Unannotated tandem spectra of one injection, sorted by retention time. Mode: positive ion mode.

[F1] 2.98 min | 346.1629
163.075 : 20.1
182.073 : 15.1
185.113 : 100.0
211.076 : 25.4
263.104 : 21.9
291.099 : 41.7
292.104 : 14.1
309.110 : 79.2
311.128 : 58.8
312.131 : 16.6

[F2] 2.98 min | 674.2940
211.075 : 32.3
311.125 : 16.8
329.137 : 18.7
349.103 : 100.0
350.107 : 22.0
351.117 : 34.8
509.155 : 23.4
509.654 : 13.6
510.160 : 18.0
510.666 : 16.1

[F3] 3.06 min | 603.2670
181.046 : 92.7
190.062 : 72.0
205.087 : 79.4
217.094 : 67.7
255.083 : 94.1
265.107 : 80.9
265.138 : 72.0
283.144 : 61.8
307.147 : 100.0
365.132 : 79.4

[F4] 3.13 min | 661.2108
151.039 : 13.2
177.054 : 13.9
181.049 : 100.0
182.053 : 12.3
301.106 : 13.5
302.112 : 13.0
319.116 : 20.1
343.105 : 15.5
344.118 : 12.3
403.142 : 13.9

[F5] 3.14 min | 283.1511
205.128 : 3.2
209.115 : 3.0
249.176 : 3.0
253.084 : 15.4
254.086 : 3.4
265.143 : 4.3
269.143 : 7.1
281.135 : 2.9
281.167 : 3.7
283.151 : 100.0

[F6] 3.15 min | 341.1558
105.033 : 44.8
163.076 : 100.0
164.077 : 11.3
181.050 : 29.7
223.131 : 9.9
267.153 : 14.8
297.121 : 14.6
339.177 : 14.6
339.208 : 13.5
341.157 : 51.4

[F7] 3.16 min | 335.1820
105.031 : 8.4
106.040 : 4.4
149.059 : 8.9
171.098 : 4.5
218.107 : 4.4
258.147 : 4.7
299.181 : 4.5
319.154 : 4.7
333.163 : 6.3
335.183 : 100.0

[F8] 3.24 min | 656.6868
132.102 : 9.2
181.048 : 25.4
182.054 : 12.2
199.063 : 9.1
217.085 : 8.9
297.111 : 11.0
337.102 : 10.4
343.102 : 22.7
554.298 : 9.4
656.688 : 100.0

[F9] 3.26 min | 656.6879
181.049 : 100.0
182.053 : 12.1
199.058 : 15.5
279.140 : 5.5
325.093 : 7.7
343.102 : 88.4
344.106 : 14.8
345.121 : 5.4
491.749 : 6.2
656.684 : 17.8

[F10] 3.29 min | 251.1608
95.084 : 5.7
111.076 : 4.9
137.097 : 2.8
189.124 : 3.4
192.103 : 3.1
199.148 : 2.8
215.145 : 4.4
249.108 : 3.9
249.147 : 10.0
251.161 : 100.0

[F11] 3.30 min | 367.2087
167.068 : 4.7
205.082 : 5.6
251.124 : 42.0
252.132 : 14.1
291.155 : 5.3
293.131 : 11.1
309.167 : 26.4
365.135 : 93.1
365.190 : 26.0
367.208 : 100.0

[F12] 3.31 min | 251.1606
95.088 : 5.5
133.104 : 5.5
151.077 : 5.3
159.063 : 5.5
181.093 : 6.2
211.091 : 5.5
248.087 : 5.7
249.114 : 11.5
249.142 : 11.1
251.161 : 100.0

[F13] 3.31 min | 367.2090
233.077 : 4.0
251.124 : 26.1
252.131 : 9.5
291.156 : 4.0
293.133 : 4.0
309.163 : 15.2
349.199 : 6.4
365.136 : 100.0
365.191 : 19.3
367.208 : 66.8

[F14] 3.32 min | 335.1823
105.032 : 11.5
149.060 : 16.9
150.064 : 8.8
155.109 : 7.3
221.079 : 9.5
231.145 : 9.3
257.105 : 8.3
263.039 : 7.1
333.159 : 11.2
335.181 : 100.0

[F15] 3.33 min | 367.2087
117.069 : 4.7
135.079 : 4.8
251.125 : 28.4
252.126 : 4.8
265.100 : 5.6
309.168 : 7.0
349.202 : 8.2
365.135 : 100.0
365.193 : 33.5
367.207 : 85.6

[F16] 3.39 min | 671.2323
155.072 : 4.6
181.048 : 100.0
182.052 : 10.4
199.058 : 9.4
211.072 : 8.3
237.092 : 5.0
311.127 : 6.1
313.161 : 8.5
343.101 : 35.0
344.106 : 10.7

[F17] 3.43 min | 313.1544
105.034 : 19.5
149.058 : 100.0
153.070 : 11.2
211.073 : 29.7
253.083 : 28.2
268.177 : 10.9
275.108 : 10.7
275.201 : 10.9
279.156 : 11.9
293.169 : 10.5

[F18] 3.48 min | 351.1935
111.044 : 33.5
139.037 : 21.7
154.120 : 23.7
170.053 : 19.1
171.063 : 33.5
181.132 : 44.3
225.109 : 34.5
253.101 : 19.1
349.152 : 36.6
349.197 : 100.0

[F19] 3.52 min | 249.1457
112.994 : 9.6
133.098 : 12.5
147.079 : 8.9
159.061 : 8.9
187.152 : 10.4
193.158 : 12.5
206.103 : 11.8
219.065 : 10.7
247.131 : 10.0
249.145 : 100.0

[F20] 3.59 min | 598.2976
98.983 : 7.8
125.000 : 19.0
161.055 : 9.5
184.073 : 65.8
193.087 : 8.1
209.079 : 10.0
365.127 : 7.6
463.282 : 10.0
475.233 : 10.7
598.298 : 100.0

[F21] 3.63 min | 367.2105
125.059 : 7.5
127.074 : 9.4
161.089 : 5.8
183.102 : 7.6
191.141 : 6.5
225.106 : 7.2
307.155 : 5.8
365.134 : 100.0
365.191 : 20.1
367.208 : 12.3

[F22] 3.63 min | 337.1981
107.047 : 22.3
171.095 : 14.5
173.135 : 14.5
175.144 : 15.7
201.130 : 15.7
251.190 : 15.1
256.082 : 19.9
293.074 : 14.5
335.181 : 47.0
337.197 : 100.0

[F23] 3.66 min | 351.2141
109.063 : 3.2
149.128 : 3.9
151.096 : 4.5
195.100 : 4.6
305.166 : 2.9
317.210 : 5.1
335.221 : 3.5
349.163 : 4.6
349.198 : 20.4
351.213 : 100.0

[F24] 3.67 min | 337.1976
119.082 : 10.8
133.067 : 7.2
137.099 : 7.0
181.088 : 7.2
266.997 : 7.7
273.228 : 7.5
319.157 : 8.8
335.180 : 19.6
335.218 : 11.6
337.197 : 100.0

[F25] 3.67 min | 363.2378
105.032 : 75.5
106.036 : 66.7
143.105 : 59.8
163.073 : 100.0
164.077 : 71.6
195.099 : 52.9
217.142 : 75.5
327.215 : 45.1
345.229 : 55.9
361.157 : 63.7

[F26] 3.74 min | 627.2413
139.071 : 13.1
141.087 : 14.1
167.069 : 26.6
181.049 : 13.1
181.083 : 16.5
191.072 : 31.0
209.079 : 100.0
417.153 : 24.6
418.158 : 15.8
625.357 : 15.1

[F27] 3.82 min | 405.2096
105.032 : 21.6
160.992 : 38.8
178.999 : 22.2
214.072 : 25.3
215.022 : 16.4
217.142 : 20.8
223.079 : 100.0
311.121 : 67.5
373.219 : 25.1
387.198 : 19.5

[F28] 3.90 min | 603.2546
151.107 : 10.7
157.099 : 11.3
167.070 : 11.8
261.110 : 37.6
262.111 : 12.1
291.161 : 11.3
365.135 : 100.0
366.141 : 35.8
367.144 : 11.8
387.146 : 13.6

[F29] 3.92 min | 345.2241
105.033 : 52.3
106.034 : 8.6
107.086 : 8.4
163.075 : 100.0
164.080 : 9.1
249.184 : 13.0
291.197 : 16.1
293.206 : 11.9
309.164 : 9.8
309.204 : 11.6

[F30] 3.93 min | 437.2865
149.095 : 5.3
160.995 : 5.2
236.067 : 5.0
243.177 : 5.2
278.124 : 5.0
320.155 : 6.3
321.159 : 5.2
435.234 : 12.8
435.264 : 15.8
437.286 : 100.0

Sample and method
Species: Homo sapiens
Instrument: maXis
Preparation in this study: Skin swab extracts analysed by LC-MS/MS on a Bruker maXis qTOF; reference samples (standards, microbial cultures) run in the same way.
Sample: material: skin swab
Data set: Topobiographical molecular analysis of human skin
